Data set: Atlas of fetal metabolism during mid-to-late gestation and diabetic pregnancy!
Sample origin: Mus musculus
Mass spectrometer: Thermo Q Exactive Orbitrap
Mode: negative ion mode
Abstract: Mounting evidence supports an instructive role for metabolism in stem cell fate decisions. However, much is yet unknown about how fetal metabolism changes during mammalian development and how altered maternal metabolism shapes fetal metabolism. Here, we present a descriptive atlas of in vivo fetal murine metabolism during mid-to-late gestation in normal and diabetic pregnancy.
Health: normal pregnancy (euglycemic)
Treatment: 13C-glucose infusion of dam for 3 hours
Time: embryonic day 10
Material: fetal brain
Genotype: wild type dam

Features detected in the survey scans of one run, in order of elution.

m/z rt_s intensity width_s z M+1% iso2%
78.9577 1164 2.2e4 361 - - -
185.0276 1168 2.7e4 72 - - -
95.0041 1168 1.6e4 72 - - -
183.0293 1171 7.8e4 54 - - -
315.8849 1171 1.5e4 294 - - -
436.8251 1171 9.2e3 151 - - -
183.0313 1175 3.3e4 36 - - -
416.8334 1178 9.2e3 100 - - -
180.9509 1182 8.7e3 275 - - -
358.8372 1182 8.3e3 111 - - -
254.9186 1186 1.5e5 294 - - -
182.8965 1186 6.6e4 61 - - -
151.0388 1189 8.6e3 238 - - -
182.9306 1193 3.7e4 43 - - -
117.0395 1193 1.1e4 306 - - -
356.8666 1193 8.8e3 144 - - -
176.9410 1200 3.6e4 281 - - -
192.9186 1200 1.9e4 274 - - -
143.9143 1200 1.9e4 18 - - -
173.9690 1207 1.5e4 260 - - -
96.9959 1207 9.5e3 264 - - -
254.9305 1211 2.1e4 267 - - -
184.9363 1211 1.4e4 43 - - -
183.0279 1218 7.8e4 40 - - -
182.9355 1218 7.7e4 50 - - -
182.9877 1218 7.1e4 29 - - -
182.9550 1218 4.9e4 100 - - -
184.9324 1218 2.5e4 54 - - -
94.9689 1218 1.5e4 54 - - -
166.0300 1218 8.9e3 137 - - -
94.9818 1222 1.5e4 154 - - -
234.9320 1225 2.1e4 297 - - -
95.0018 1229 1.0e4 165 - - -
194.9635 1232 1.8e4 264 - - -
96.9587 1232 1.3e4 316 - - -
156.9476 1232 1.3e4 264 - - -
412.8682 1232 8.4e3 107 - - -
182.9793 1236 1.8e4 111 - - -
184.9515 1236 1.5e4 36 - - -
182.9434 1236 1.2e4 103 - - -
430.8719 1236 8.8e3 162 - - -
394.8589 1239 1.4e4 286 - - -
330.9129 1239 1.1e4 267 - - -
133.0170 1243 1.8e4 303 - - -
276.9442 1243 8.4e3 143 - - -
182.9374 1246 7.5e4 46 - - -
184.9335 1250 2.3e4 25 - - -
94.9696 1250 1.3e4 39 - - -
94.9554 1250 1.0e4 50 - - -
330.8591 1254 9.8e3 264 - - -
316.8814 1257 1.3e4 291 - - -
370.8922 1257 1.2e4 263 - - -
333.8955 1257 8.6e3 137 - - -
166.0766 1261 8.8e3 143 - - -
232.9489 1264 2.3e4 249 - - -
174.9659 1264 8.7e3 147 - - -
252.9432 1268 3.0e4 263 - - -
251.9467 1268 2.8e4 276 - - -
208.9529 1268 1.2e4 267 - - -
370.8422 1268 1.0e4 190 - - -
183.0283 1271 8.8e4 35 - - -
154.9586 1271 6.4e4 291 - - -
185.0268 1271 2.8e4 114 - - -
272.9293 1271 1.2e4 227 - - -
95.0162 1271 1.1e4 245 - - -
174.9733 1275 1.2e4 270 - - -
254.2484 1275 8.6e3 232 - - -
296.8819 1278 1.7e4 267 - - -
182.8986 1282 8.7e4 78 - - -
255.9182 1282 1.8e4 277 - - -
245.9771 1286 1.1e4 313 - - -
158.9749 1289 3.2e4 288 - - -
182.9809 1289 2.0e4 10 - - -
76.9900 1289 1.9e4 285 - - -
268.9200 1289 1.4e4 227 - - -
272.9162 1292 1.9e4 180 - - -
172.9693 1296 2.8e5 291 - - -
328.8875 1296 1.9e4 242 - - -
348.8607 1296 1.8e4 180 - - -
290.9274 1296 1.1e4 213 - - -
226.9529 1296 1.0e4 293 - - -
292.9160 1299 2.1e4 238 - - -
350.8939 1299 1.4e4 226 - - -
234.9255 1299 1.1e4 264 - - -
250.9472 1303 2.7e5 279 - - -
182.9876 1303 5.7e4 31 - - -
154.9710 1303 4.3e4 252 - - -
192.9749 1303 2.4e4 274 - - -
136.9483 1306 2.2e4 263 - - -
276.9257 1306 1.9e4 242 - - -
152.9257 1306 1.6e4 273 - - -
123.9452 1310 2.6e4 45 - - -
105.9345 1310 1.9e4 38 - - -
171.0765 1310 1.1e4 252 - - -
237.1337 1310 9.6e3 310 - - -
322.8616 1313 1.0e4 256 - - -
288.0699 1317 1.5e4 234 - - -
232.9365 1317 1.5e4 272 - - -
182.9304 1320 3.4e4 31 - - -
83.9928 1320 1.1e4 292 - - -
114.9503 1324 5.4e4 258 - - -
184.9891 1324 2.1e4 52 - - -
228.9269 1324 1.8e4 119 - - -
212.9620 1324 1.0e4 238 - - -
492.8601 1324 8.4e3 126 - - -
183.0299 1331 7.3e4 49 - - -
152.9823 1331 4.2e4 252 - - -
243.9800 1331 3.2e4 361 - - -
94.9696 1334 1.3e4 45 - - -
174.9660 1334 8.6e3 45 - - -
240.0218 1338 1.2e4 197 - - -
95.0237 1338 9.4e3 84 - - -
176.9348 1341 3.2e4 151 - - -
212.9495 1341 3.0e4 220 - - -
198.9486 1341 1.9e4 263 - - -
183.0276 1345 6.3e4 39 - - -
134.9805 1345 1.0e4 216 - - -
125.0231 1345 8.7e3 259 - - -
182.9907 1348 6.8e4 52 - - -
182.9378 1348 6.2e4 28 - - -
168.9600 1348 5.3e4 248 - - -
112.9346 1348 2.0e4 151 - - -
75.9932 1348 1.4e4 303 - - -
133.9838 1348 1.1e4 220 - - -
90.9700 1352 2.9e5 292 - - -
132.9830 1352 4.4e4 190 - - -
150.9368 1352 1.6e4 216 - - -
168.9477 1352 1.4e4 133 - - -
165.9422 1352 1.4e4 284 - - -
284.0482 1352 1.2e4 190 - - -
164.9383 1352 9.4e3 184 - - -
74.9924 1355 9.4e4 296 - - -
134.9598 1355 6.8e4 281 - - -
148.9606 1355 5.7e4 205 1 14 -
188.9535 1355 3.2e4 234 - - -
256.8903 1355 2.9e4 198 - - -
172.9756 1355 2.7e4 219 - - -
174.9401 1355 1.8e4 173 - - -
224.9471 1355 1.4e4 31 - - -
222.9291 1355 8.8e3 105 - - -
156.9419 1359 2.3e5 284 - - -
140.9643 1359 1.6e5 284 1 13 14
179.0550 1359 4.5e4 192 - - -
280.9052 1359 3.6e4 270 - - -
268.0708 1359 3.3e4 212 - - -
214.9329 1359 3.2e4 248 - - -
190.9178 1359 2.6e4 169 - - -
238.9481 1359 2.0e4 263 - - -
83.0237 1359 2.0e4 82 - - -
125.0343 1359 1.8e4 118 - - -
136.0503 1359 1.7e4 59 - - -
152.9700 1359 1.4e4 215 - - -
97.0394 1359 1.2e4 87 - - -
110.0346 1359 8.8e3 98 - - -
180.9571 1362 1.1e5 288 - - -
109.0394 1362 2.8e4 87 - - -
74.0234 1362 2.6e4 331 - - -
305.9940 1362 1.9e4 204 - - -
121.0394 1362 1.7e4 366 - - -
290.0165 1362 1.6e4 236 - - -
126.0296 1362 1.2e4 257 - - -
266.0376 1362 1.1e4 111 - - -
148.0504 1362 1.1e4 55 - - -
122.0347 1362 9.6e3 104 - - -
272.9228 1362 9.6e3 24 - - -
334.0423 1362 8.5e3 158 - - -
124.0391 1362 8.4e3 474 - - -
106.0397 1366 3.8e4 79 - - -
294.9030 1366 2.7e4 37 - - -
132.0554 1366 1.1e4 97 - - -
166.0606 1366 1.1e4 247 - - -
123.0551 1366 8.4e3 107 - - -
339.1991 1369 5.0e4 23 1 22 -
235.1330 1369 1.6e4 23 - - -
257.2391 1369 1.1e4 33 - - -
311.2951 1369 1.0e4 27 - - -
148.0603 1369 9.8e3 308 - - -
169.0859 1369 8.9e3 62 - - -
116.9272 1372 2.7e5 23 - - -
325.1836 1372 2.1e5 23 1 21 6
235.1207 1372 1.1e5 27 1 15 -
314.8856 1372 9.9e4 275 - - -
392.8627 1372 4.9e4 30 1 24 -
332.8957 1372 4.3e4 279 - - -
195.9049 1372 4.2e4 27 - - -
312.0106 1372 4.1e4 58 - - -
414.8444 1372 4.0e4 30 1 24 -
221.1539 1372 4.0e4 27 - - -
329.9238 1372 3.3e4 30 - - -
117.9273 1372 2.9e4 20 - - -
253.1441 1372 1.9e4 27 - - -
264.1600 1372 1.7e4 30 - - -
498.8273 1372 1.6e4 30 - - -
207.1382 1372 1.5e4 23 - - -
436.8259 1372 1.3e4 44 - - -
286.0127 1372 1.1e4 55 - - -
447.9953 1372 1.0e4 265 - - -
525.9720 1372 1.0e4 20 - - -
91.0298 1372 1.0e4 384 - - -
194.9049 1375 2.6e5 27 - - -
311.1682 1375 2.4e5 23 1 19 -
328.9245 1375 2.0e5 265 - - -
297.1524 1375 9.8e4 27 1 17 -
292.1915 1375 5.5e4 27 1 25 -
265.1476 1375 4.4e4 27 - - -
272.8828 1375 4.3e4 23 - - -
276.1963 1375 2.8e4 27 - - -
143.9143 1375 2.6e4 20 - - -
490.8730 1375 2.4e4 23 - - -
291.1997 1375 2.0e4 23 - - -
330.9213 1375 1.9e4 257 - - -
377.9820 1375 1.6e4 51 - - -
372.9141 1375 1.6e4 34 - - -
488.8764 1375 1.4e4 17 - - -
192.9104 1375 1.3e4 20 - - -
520.8083 1375 1.2e4 27 - - -
510.8748 1375 1.2e4 56 - - -
494.8668 1375 1.0e4 13 - - -
354.9033 1375 1.0e4 268 - - -
171.9591 1375 9.7e3 80 - - -
430.8711 1375 9.4e3 20 - - -
318.9038 1375 9.4e3 13 - - -
170.9957 1379 2.3e5 59 1 3 4
406.9015 1379 1.7e5 27 1 21 12
154.9461 1379 1.3e5 30 - - -
173.9564 1379 1.1e5 33 1 14 -
174.9536 1379 6.1e4 33 - - -
182.9382 1379 5.9e4 17 - - -
194.9391 1379 3.6e4 55 - - -
485.1328 1379 3.0e4 20 - - -
148.9512 1379 2.2e4 20 - - -
499.1486 1379 2.2e4 20 - - -
492.8708 1379 2.1e4 20 - - -
233.9235 1379 1.9e4 34 - - -
277.1840 1379 1.9e4 20 - - -
484.8787 1379 1.9e4 34 - - -
308.0570 1379 1.7e4 37 - - -
388.8911 1379 1.6e4 27 - - -
236.1650 1379 1.5e4 20 - - -
110.9986 1379 1.3e4 17 - - -
471.1168 1379 1.2e4 17 - - -
195.1018 1379 1.1e4 23 - - -
292.8909 1379 1.1e4 41 - - -
199.0064 1379 1.0e4 20 - - -
234.9208 1379 9.5e3 30 - - -
196.9277 1379 9.5e3 286 - - -
249.1602 1379 9.3e3 17 - - -
164.0341 1379 8.5e3 97 - - -
271.2275 1379 8.5e3 20 - - -
232.9240 1382 1.3e5 30 - - -
235.1808 1382 8.2e4 27 1 16 -
189.1306 1382 5.2e4 23 - - -
134.9718 1382 3.8e4 62 - - -
208.9337 1382 3.6e4 34 - - -
207.0112 1382 2.6e4 27 - - -
310.9016 1382 2.6e4 27 - - -
278.1869 1382 2.0e4 20 - - -
133.0645 1382 2.0e4 17 - - -
247.1810 1382 1.8e4 20 - - -
160.0755 1382 1.7e4 27 - - -
156.9538 1382 1.6e4 37 - - -
155.9457 1382 1.3e4 27 - - -
286.9115 1382 1.3e4 31 - - -
248.1651 1382 1.3e4 27 - - -
166.0602 1382 1.2e4 45 - - -
107.9328 1382 1.2e4 31 - - -
219.0875 1382 1.1e4 140 - - -
115.0500 1382 9.4e3 340 - - -
235.9529 1385 5.4e4 48 - - -
205.1588 1385 4.2e4 27 - - -
182.9304 1385 3.2e4 38 - - -
123.9007 1385 2.8e4 56 - - -
105.9346 1385 2.7e4 44 - - -
174.9460 1385 1.8e4 52 - - -
176.8423 1385 1.7e4 17 - - -
210.9308 1385 1.5e4 37 - - -
313.9303 1385 1.4e4 41 - - -
226.1804 1385 1.4e4 52 - - -
166.1115 1385 1.4e4 24 - - -
178.8423 1385 1.2e4 13 - - -
233.1903 1385 1.1e4 17 - - -
219.2604 1385 1.1e4 225 - - -
248.9727 1389 4.7e4 17 - - -
343.0627 1389 3.3e4 71 - - -
158.9106 1389 3.0e4 24 - - -
160.9103 1389 2.6e4 35 - - -
167.1178 1389 2.0e4 37 - - -
163.1115 1389 2.0e4 17 - - -
125.8989 1389 9.7e3 46 - - -
120.0441 1392 3.3e4 28 - - -
94.9888 1392 2.2e4 27 - - -
398.8720 1392 2.0e4 114 - - -
184.8944 1396 3.2e4 66 - - -
184.9863 1396 3.2e4 92 - - -
182.9427 1396 2.0e4 86 - - -
420.8538 1396 1.5e4 59 - - -
107.0489 1396 9.1e3 32 - - -
182.9547 1399 8.2e4 160 - - -
411.0889 1399 5.8e4 74 1 17 -
94.9690 1399 2.9e4 31 - - -
127.9468 1399 1.7e4 52 - - -
126.9036 1399 1.1e4 150 - - -
182.9880 1403 9.8e4 78 - - -
184.9513 1403 2.4e4 104 - - -
337.8975 1403 1.6e4 176 - - -
94.9755 1403 1.4e4 25 - - -
357.8832 1403 9.2e3 126 - - -
94.9888 1406 2.4e4 54 - - -
380.8615 1406 9.8e3 132 - - -
458.8383 1406 8.7e3 78 - - -
183.0295 1410 1.0e5 66 - - -
185.0275 1410 3.6e4 52 - - -
335.9014 1410 2.1e4 92 - - -
167.0526 1410 1.5e4 69 - - -
312.9923 1410 8.8e3 129 - - -
124.0060 1410 8.8e3 119 - - -
114.9349 1414 4.7e4 158 - - -
182.9465 1414 2.6e4 71 - - -
166.0758 1414 1.8e4 45 - - -
224.9297 1414 1.3e4 82 - - -
166.0459 1414 1.2e4 76 - - -
142.0860 1414 9.4e3 457 - - -
182.9915 1417 9.9e4 18 - - -
182.9386 1417 7.8e4 25 - - -
116.9331 1417 2.3e4 133 - - -
398.0202 1417 1.3e4 123 - - -
414.8748 1417 1.1e4 68 - - -
338.8945 1417 9.1e3 158 - - -
182.8965 1421 1.0e5 59 - - -
336.8978 1421 6.8e4 165 - - -
165.9955 1421 2.1e4 146 - - -
278.2483 1421 1.5e4 72 - - -
109.9406 1421 1.0e4 166 - - -
306.0760 1421 8.7e3 138 - - -
183.0273 1424 9.5e4 43 - - -
396.0249 1424 3.0e4 133 - - -
94.9825 1424 1.4e4 47 - - -
137.9392 1428 2.2e5 151 - - -
95.0036 1428 3.1e4 131 - - -
184.9522 1428 2.5e4 80 - - -
439.8747 1428 9.3e3 184 - - -
184.9370 1432 5.6e4 147 - - -
94.9554 1432 2.0e4 22 - - -
94.9759 1432 1.3e4 29 - - -
200.9108 1432 8.8e3 116 - - -
183.0293 1435 1.2e5 22 - - -
182.9356 1435 1.1e5 71 - - -
182.8996 1435 7.2e4 22 - - -
182.9960 1435 3.6e4 88 - - -
184.9321 1435 3.5e4 75 - - -
139.9368 1435 3.2e4 155 - - -
96.9835 1435 2.2e4 175 - - -
166.0295 1435 2.1e4 92 - - -
167.0524 1435 1.5e4 22 - - -
309.1706 1435 9.6e3 98 - - -
213.1485 1435 8.3e3 72 - - -
182.9831 1439 1.5e4 25 - - -
166.0788 1439 1.5e4 29 - - -
166.0603 1439 1.3e4 51 - - -
184.9890 1442 3.3e4 22 - - -
184.9256 1442 9.3e3 136 - - -
184.0970 1442 8.3e3 83 - - -
186.9324 1446 2.2e4 151 - - -
109.0030 1446 1.3e4 47 - - -
271.2274 1446 9.0e3 201 - - -
183.0282 1450 1.1e5 58 - - -
182.9557 1450 7.9e4 123 - - -
379.9081 1450 1.6e4 145 - - -
480.8638 1450 1.2e4 180 - - -
141.9364 1450 9.5e3 105 - - -
185.0262 1453 4.3e4 198 - - -
141.0543 1453 9.0e3 83 - - -
182.9302 1457 3.1e4 43 - - -
241.0714 1457 9.8e3 187 - - -
167.0525 1461 1.5e4 29 - - -
169.0858 1464 1.2e4 122 - - -
239.1291 1464 8.9e3 69 - - -
421.1676 1464 8.4e3 62 - - -
424.9118 1468 1.0e4 87 - - -
401.8898 1468 8.5e3 102 - - -
440.8713 1472 2.2e4 166 - - -
182.9812 1472 1.1e4 21 - - -
376.8901 1472 9.3e3 110 - - -
145.0857 1475 9.3e3 126 - - -
166.0602 1479 1.5e4 29 - - -
279.2324 1479 9.2e3 152 - - -
380.9047 1486 3.1e4 159 1 30 -
184.9515 1486 2.6e4 123 - - -
282.2797 1486 9.6e3 177 - - -
277.1836 1493 9.3e3 243 - - -
111.0438 1493 8.7e3 134 - - -
184.9865 1501 3.2e4 29 - - -
166.0758 1501 2.1e4 44 - - -
248.5811 1501 1.0e4 61 - - -
159.1016 1501 8.9e3 205 - - -
167.0524 1504 1.7e4 29 - - -
199.1329 1504 1.0e4 116 - - -
182.9358 1508 1.1e5 44 - - -
95.0037 1512 2.3e4 86 - - -
182.8987 1515 9.8e4 40 - - -
